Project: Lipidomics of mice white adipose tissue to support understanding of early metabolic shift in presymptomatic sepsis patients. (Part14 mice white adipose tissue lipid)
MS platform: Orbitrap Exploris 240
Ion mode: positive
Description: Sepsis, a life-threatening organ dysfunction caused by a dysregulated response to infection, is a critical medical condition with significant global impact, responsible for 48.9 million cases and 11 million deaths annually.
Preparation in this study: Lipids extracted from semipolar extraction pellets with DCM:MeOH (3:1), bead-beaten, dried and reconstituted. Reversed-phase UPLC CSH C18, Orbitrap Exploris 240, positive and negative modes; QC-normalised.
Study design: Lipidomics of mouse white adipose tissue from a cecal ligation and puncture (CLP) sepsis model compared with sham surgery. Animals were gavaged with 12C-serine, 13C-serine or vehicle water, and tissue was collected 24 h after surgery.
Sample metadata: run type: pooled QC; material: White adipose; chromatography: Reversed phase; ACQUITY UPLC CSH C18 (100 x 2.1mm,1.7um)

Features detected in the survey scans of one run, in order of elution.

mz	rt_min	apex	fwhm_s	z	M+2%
790.231	7.49	1.7e6	7	1	-
819.264	7.50	5.1e6	8	1	22
972.167	7.50	6.6e5	9	-	-
728.559	7.50	6.4e5	8	-	-
893.256	7.51	1.5e6	8	-	-
355.070	7.51	1.2e6	7	1	-
761.129	7.51	9.2e5	5	-	-
973.165	7.51	8.0e5	5	1	-
729.124	7.51	6.1e5	6	1	82
814.550	7.51	5.7e5	10	-	-
790.537	7.52	6.3e6	8	1	19
202.078	7.52	5.9e6	15	-	-
913.197	7.52	1.9e6	8	1	-
912.199	7.52	1.9e6	8	-	-
822.180	7.52	1.3e6	9	1	-
518.493	7.52	1.2e6	6	1	-
803.162	7.52	1.0e6	5	1	-
820.584	7.52	8.8e5	8	1	-
841.153	7.52	8.5e5	6	1	-
299.062	7.52	7.6e5	9	-	-
879.242	7.53	3.6e6	6	-	-
864.230	7.53	3.2e6	6	-	-
878.242	7.53	3.2e6	8	-	-
866.238	7.53	2.9e6	6	1	37
788.234	7.53	2.9e6	7	1	-
865.231	7.53	2.9e6	5	-	-
536.504	7.53	2.0e6	7	1	-
892.256	7.53	1.3e6	7	-	-
834.219	7.53	1.2e6	7	1	-
203.086	7.53	1.2e6	15	-	-
858.131	7.53	6.2e5	10	1	50
857.127	7.54	6.6e5	7	-	-
802.160	7.55	1.1e6	12	-	-
830.567	7.55	8.1e5	15	1	-
915.197	7.55	7.3e5	9	-	-
843.154	7.55	5.9e5	8	-	-
812.544	7.56	3.8e6	8	1	-
1060.236	7.56	9.9e5	7	1	93
766.577	7.58	1.4e6	5	1	-
720.553	7.58	1.2e6	8	1	-
